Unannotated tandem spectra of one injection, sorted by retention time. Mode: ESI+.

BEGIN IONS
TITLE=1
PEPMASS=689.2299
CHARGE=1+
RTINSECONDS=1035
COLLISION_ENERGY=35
677.1108 182
673.1366 788
672.4273 392
671.1672 942
668.8253 449
661.2399 267
656.3857 171
654.9922 409
653.4687 788
645.5330 435
624.2518 999
618.0589 682
614.1697 166
609.1509 422
608.0017 101
607.0162 684
600.6143 86
599.3378 260
598.2461 438
589.7780 927
553.3774 390
541.2651 112
527.5453 198
521.3350 210
514.0362 168
472.1821 68
460.7983 526
454.2007 130
445.3580 146
426.0159 145
425.1334 132
389.7713 145
338.3790 69
329.2344 183
321.1016 145
264.2270 86
END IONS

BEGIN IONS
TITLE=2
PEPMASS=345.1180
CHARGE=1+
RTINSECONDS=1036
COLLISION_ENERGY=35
336.3073 65
335.0896 22
328.2701 999
327.0922 387
317.3325 35
300.0966 32
299.2621 24
290.9641 20
285.2350 36
277.1259 95
276.2061 31
274.1868 21
273.1025 56
271.1365 25
249.0301 26
244.9809 21
217.2707 21
214.0847 118
207.1807 35
186.0779 72
183.1733 100
END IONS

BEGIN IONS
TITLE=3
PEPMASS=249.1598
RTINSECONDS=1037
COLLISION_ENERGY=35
241.2903 293
222.2281 239
188.1277 88
175.0493 26
173.0322 300
131.0765 999
117.1554 48
115.0562 72
END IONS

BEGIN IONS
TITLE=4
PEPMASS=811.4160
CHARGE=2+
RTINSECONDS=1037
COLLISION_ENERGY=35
1359.8016 23
1222.5754 94
1221.6724 32
1166.5913 66
1165.5579 206
1164.4983 102
1067.4036 24
1066.4778 90
1065.4331 44
995.4827 37
994.3608 32
802.1495 48
794.1891 80
793.4630 83
788.5336 287
737.4996 338
736.7623 999
728.3757 69
723.6664 41
722.7775 124
680.9623 148
680.2576 512
671.8353 39
666.9621 50
666.2334 147
456.2189 21
308.1738 36
END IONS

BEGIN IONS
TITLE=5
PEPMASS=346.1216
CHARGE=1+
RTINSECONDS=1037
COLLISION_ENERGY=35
337.7444 115
337.0028 500
331.6984 107
329.2183 258
328.2894 999
323.6871 54
319.1663 87
310.1205 205
305.2510 100
304.0056 38
303.1375 64
302.0164 41
300.2990 257
278.1564 168
276.7690 158
264.8727 330
263.0442 60
253.2455 62
247.0439 163
246.1197 107
240.7358 137
238.0813 44
232.2162 58
221.2073 225
207.2162 79
204.1568 57
195.2030 65
192.2167 60
189.7921 62
184.1665 99
182.2240 35
177.1064 72
170.2174 41
165.8167 66
156.0883 34
132.1047 50
END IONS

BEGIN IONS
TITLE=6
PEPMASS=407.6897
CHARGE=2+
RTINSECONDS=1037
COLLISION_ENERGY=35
399.8576 35
399.1470 76
390.3555 216
381.2935 45
376.3271 125
363.3681 178
333.1655 112
325.8084 33
281.5931 20
279.1960 999
276.2937 20
261.9626 437
162.1111 114
END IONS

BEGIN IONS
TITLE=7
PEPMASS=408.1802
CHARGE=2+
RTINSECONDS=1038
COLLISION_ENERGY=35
399.1457 63
390.3297 122
381.2365 22
376.8888 37
376.1682 59
363.2932 135
333.1842 124
317.4130 21
279.1012 999
262.0479 396
261.4017 64
162.0906 138
END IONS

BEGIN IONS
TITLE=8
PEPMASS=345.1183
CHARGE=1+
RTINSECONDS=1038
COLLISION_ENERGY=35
338.0424 40
336.7653 264
336.0601 331
333.2686 106
328.2926 921
327.0990 999
326.0902 38
318.2193 57
317.0056 37
314.8562 96
310.2970 32
309.3815 35
308.0409 65
301.2916 43
300.1165 56
299.2178 70
284.9137 55
278.9717 89
277.0671 85
276.1953 51
273.2564 39
271.2620 35
264.9125 44
264.1150 72
263.0899 71
248.2056 133
240.0498 47
229.2099 47
214.1154 124
199.9826 34
182.9742 58
177.1965 69
169.0852 40
165.9756 32
156.0240 56
122.1367 37
END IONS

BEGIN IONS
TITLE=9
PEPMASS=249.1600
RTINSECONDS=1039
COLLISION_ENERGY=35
242.0025 23
231.0411 21
223.1713 20
222.1933 234
188.2174 86
175.0337 24
173.0943 344
131.0715 999
115.1089 130
END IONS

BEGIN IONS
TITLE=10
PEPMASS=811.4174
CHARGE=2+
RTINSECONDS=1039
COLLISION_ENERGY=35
1223.4768 33
1222.4794 75
1221.5376 35
1166.5259 82
1165.6086 220
1164.6375 96
1066.4661 74
1065.4507 44
995.5273 55
994.4937 24
802.2147 54
794.5446 22
793.5906 130
789.0651 79
788.3245 170
780.2614 25
737.4708 392
736.7872 999
728.5130 40
727.8128 47
723.7424 47
722.8505 179
681.0053 152
680.2348 460
666.9598 60
666.1874 117
308.2859 22
END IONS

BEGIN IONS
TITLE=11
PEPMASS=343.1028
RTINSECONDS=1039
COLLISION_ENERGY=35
334.2318 549
328.8659 137
327.1569 219
325.1737 999
321.2873 192
316.1042 225
314.3008 67
311.0329 98
302.1207 127
301.0748 71
300.0700 92
298.8641 70
298.1773 782
297.1359 329
294.2007 66
283.1608 147
282.2018 177
279.9478 119
276.7304 63
275.1130 352
274.2379 201
272.1973 65
269.1984 63
262.1839 209
255.9102 124
240.1310 77
229.8813 67
229.0103 77
217.2344 53
208.1504 51
191.0385 155
187.1675 131
181.0596 673
167.1182 114
163.0903 722
149.1098 83
END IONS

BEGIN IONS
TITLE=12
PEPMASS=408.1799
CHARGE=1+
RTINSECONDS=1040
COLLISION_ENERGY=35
399.3049 39
390.9622 22
390.1891 63
376.1408 26
363.2851 64
333.1907 108
279.0978 999
261.9652 491
162.0983 133
END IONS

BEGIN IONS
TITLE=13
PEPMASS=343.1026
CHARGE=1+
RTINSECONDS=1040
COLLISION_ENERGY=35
334.2318 565
330.8198 87
326.2878 166
324.9141 999
321.7030 171
316.0002 192
315.0745 112
299.9393 53
299.2779 209
297.0927 192
287.1280 91
283.2573 174
282.1761 73
280.3378 53
275.1752 238
274.1781 125
268.3236 57
260.1181 39
248.1805 43
244.8166 82
240.2144 314
238.2892 39
237.2582 42
228.2317 150
213.9756 37
197.2044 58
186.1870 127
185.1781 51
181.0738 612
175.1474 49
163.0735 165
162.0390 38
151.1874 50
149.1338 34
127.1530 104
122.0503 44
END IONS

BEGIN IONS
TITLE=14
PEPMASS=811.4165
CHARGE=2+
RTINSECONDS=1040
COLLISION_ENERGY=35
1223.5623 31
1222.5835 86
1221.7910 53
1166.5691 68
1165.5089 192
1164.4570 91
1066.4703 93
1065.4506 51
995.4988 45
994.2938 25
802.5272 29
801.9062 31
793.9276 92
793.2159 30
789.4849 45
788.4492 259
780.5250 22
738.0287 45
737.4174 378
736.7993 999
728.6056 34
727.8388 26
723.5310 45
722.7590 163
714.3819 32
681.5253 34
680.4215 668
679.7028 79
671.8480 29
666.5441 154
665.8181 53
609.4059 21
538.2158 26
439.3167 26
308.3091 31
END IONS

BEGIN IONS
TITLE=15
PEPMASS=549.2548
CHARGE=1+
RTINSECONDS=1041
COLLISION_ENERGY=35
542.0894 261
537.0038 766
536.1633 125
531.5145 999
530.5094 695
527.0772 222
522.4849 216
516.5523 120
512.8880 128
506.0937 118
492.9519 372
485.3105 117
482.6590 123
478.0472 130
474.6965 153
467.7209 354
463.9197 170
463.0382 258
461.5481 212
455.9601 281
453.3594 176
452.0878 239
446.1103 132
422.3879 109
403.3002 127
387.1794 624
378.3723 137
377.7015 185
372.9885 407
371.9117 123
367.2771 194
304.2671 270
272.1162 125
225.0789 231
207.1382 396
192.9683 132
END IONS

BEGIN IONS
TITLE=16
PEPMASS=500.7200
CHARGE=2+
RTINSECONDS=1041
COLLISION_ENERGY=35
725.3616 37
491.9122 23
463.4071 305
436.3377 999
427.8280 210
376.1371 37
END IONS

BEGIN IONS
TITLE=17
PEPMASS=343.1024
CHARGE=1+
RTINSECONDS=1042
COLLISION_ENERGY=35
333.9920 999
330.2565 146
327.1513 25
326.0211 163
325.0481 856
320.8940 92
315.0694 35
314.3663 74
311.2094 24
307.0222 145
301.9426 58
298.9180 94
298.1779 279
297.2494 293
279.2740 74
277.1871 31
274.9735 422
274.0387 244
268.7566 49
262.7245 84
253.2677 108
240.2309 83
236.1129 38
229.2723 76
224.1374 24
217.1399 38
204.1559 37
203.1223 82
198.8903 38
191.1635 44
185.2318 26
181.1867 971
163.1747 185
162.0673 42
157.1113 43
120.0559 38
END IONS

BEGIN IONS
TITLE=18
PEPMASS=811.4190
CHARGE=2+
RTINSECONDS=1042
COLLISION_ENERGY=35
1223.5609 34
1222.4932 88
1221.5503 36
1166.4746 72
1165.4784 185
1164.4670 95
1067.3818 35
1066.4237 66
1065.3799 35
995.3638 31
802.5652 28
801.9271 41
794.5067 29
793.6578 102
788.5530 247
780.3552 22
737.9764 55
737.0460 999
736.4339 243
727.6555 22
723.5693 57
722.8766 102
681.4232 30
680.3841 608
667.0764 30
666.2664 111
308.1860 22
END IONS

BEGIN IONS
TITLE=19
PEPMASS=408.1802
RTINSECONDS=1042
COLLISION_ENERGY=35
399.3676 38
390.3341 135
376.4136 52
363.3638 101
333.1303 100
279.1254 999
262.0614 350
162.0081 130
END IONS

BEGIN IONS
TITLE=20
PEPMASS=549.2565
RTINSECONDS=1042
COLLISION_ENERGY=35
542.8241 220
539.9149 315
537.4874 73
536.8579 478
535.8671 78
534.9911 106
531.2275 999
527.7990 143
522.4730 144
518.8992 102
513.9468 186
513.1251 97
511.9871 92
505.3848 103
504.1258 196
500.3355 91
495.0222 129
488.0560 248
483.7132 182
473.3201 301
467.9929 140
466.2775 108
462.5092 65
416.4495 73
401.7338 70
390.9280 73
386.3883 116
373.1571 350
368.7366 181
367.1981 180
344.2935 130
308.0324 74
292.9672 66
273.0941 151
214.1534 76
207.1969 72
END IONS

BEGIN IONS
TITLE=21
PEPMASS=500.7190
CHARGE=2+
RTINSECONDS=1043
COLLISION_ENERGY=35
779.3250 21
725.2689 26
491.8131 31
469.2292 26
463.8806 60
463.2109 255
436.3100 999
427.8183 205
418.8820 23
376.2039 39
END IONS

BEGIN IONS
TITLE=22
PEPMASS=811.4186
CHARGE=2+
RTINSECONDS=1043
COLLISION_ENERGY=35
1223.5570 24
1222.5715 63
1221.7607 48
1166.5603 52
1165.5524 157
1164.6578 102
1066.4761 63
1065.4962 47
995.5231 26
802.2241 37
794.0432 52
793.3068 30
788.5451 238
737.9859 59
737.0612 999
736.4280 253
728.0817 59
723.6039 41
722.9057 114
681.4503 28
680.4101 588
667.0052 47
666.2344 146
456.3979 23
308.2840 23
END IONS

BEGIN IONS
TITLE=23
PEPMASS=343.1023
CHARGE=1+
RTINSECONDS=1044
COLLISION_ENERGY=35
333.8387 449
326.2467 103
325.3189 734
316.1951 97
315.2803 131
311.1970 85
306.9162 190
299.0695 115
298.1537 291
297.1420 449
293.3005 91
286.8038 104
286.0875 139
283.1248 204
281.9819 136
280.1157 78
275.0216 470
274.0576 232
269.3042 176
262.2278 72
233.0521 87
231.1904 80
229.0565 88
212.1023 132
209.2307 90
208.0290 143
203.0832 72
198.1689 84
193.1193 73
186.0880 84
182.1282 72
181.0822 999
167.9222 101
163.1341 389
150.1177 93
123.1357 77
END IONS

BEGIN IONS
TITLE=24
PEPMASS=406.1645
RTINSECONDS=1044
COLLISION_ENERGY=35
388.1921 43
285.0869 21
259.0978 999
END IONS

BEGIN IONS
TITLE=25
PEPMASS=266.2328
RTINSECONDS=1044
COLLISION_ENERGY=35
258.1559 157
256.8715 39
251.1001 54
249.2468 28
248.1323 126
238.9741 25
237.9733 999
230.0273 31
225.0677 25
222.2573 78
220.0583 53
202.8247 50
202.0469 479
195.1741 107
174.1272 73
167.0985 100
166.0794 93
138.1375 26
121.1032 22
END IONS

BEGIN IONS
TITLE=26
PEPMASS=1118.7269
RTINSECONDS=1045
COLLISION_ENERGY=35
954.0516 999
920.2100 354
901.2522 344
695.2354 457
612.1462 916
576.1107 354
END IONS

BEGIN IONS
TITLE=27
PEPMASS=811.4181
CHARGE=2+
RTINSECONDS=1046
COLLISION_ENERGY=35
1359.5886 21
1223.5603 24
1222.5393 98
1221.5754 35
1166.6006 60
1165.5627 185
1164.5186 85
1066.4819 67
1065.3789 57
995.4688 31
994.6072 25
794.4849 34
793.6387 118
788.5044 242
737.5316 232
736.8072 999
728.0458 65
723.5242 54
722.7325 117
680.9935 131
680.2552 515
671.9057 21
667.0729 29
666.1768 119
538.3472 21
439.2650 22
308.2432 23
END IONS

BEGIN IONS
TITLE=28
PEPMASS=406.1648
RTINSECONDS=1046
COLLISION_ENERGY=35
388.1653 41
259.1195 999
END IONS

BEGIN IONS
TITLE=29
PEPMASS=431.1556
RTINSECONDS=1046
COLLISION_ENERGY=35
423.2928 93
413.1685 999
408.7215 232
402.3609 184
401.6961 126
399.0982 85
395.1940 170
386.8513 120
385.0660 122
370.9401 93
370.1357 154
369.2194 142
367.4514 273
359.9474 80
353.2253 94
343.0622 102
339.0186 287
338.1807 206
333.4063 122
316.2365 241
310.1922 89
294.1823 68
293.1380 83
288.7265 99
284.0045 341
269.1073 153
261.1661 598
254.7965 178
247.1526 210
243.2141 148
215.1953 136
183.1642 77
170.9157 137
163.0114 433
156.9623 77
143.1070 75
END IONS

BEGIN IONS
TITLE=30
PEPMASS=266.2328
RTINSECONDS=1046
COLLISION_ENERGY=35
258.3130 122
251.1302 54
250.1357 29
249.0777 194
248.2677 79
242.7920 47
239.9013 32
239.0398 53
237.9848 999
229.9397 23
225.0213 51
223.1862 35
222.1901 98
220.2673 55
203.0848 87
202.0416 482
196.8129 47
195.1207 44
180.0737 23
174.1674 46
167.0919 81
165.9708 129
121.1534 31
END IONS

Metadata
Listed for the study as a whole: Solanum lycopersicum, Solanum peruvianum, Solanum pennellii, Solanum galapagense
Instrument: LTQ-FT (Thermo Fisher Scientific)
Sample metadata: tissue: fruit; cultivar: LA3858; organism: Solanum peruvianum
Data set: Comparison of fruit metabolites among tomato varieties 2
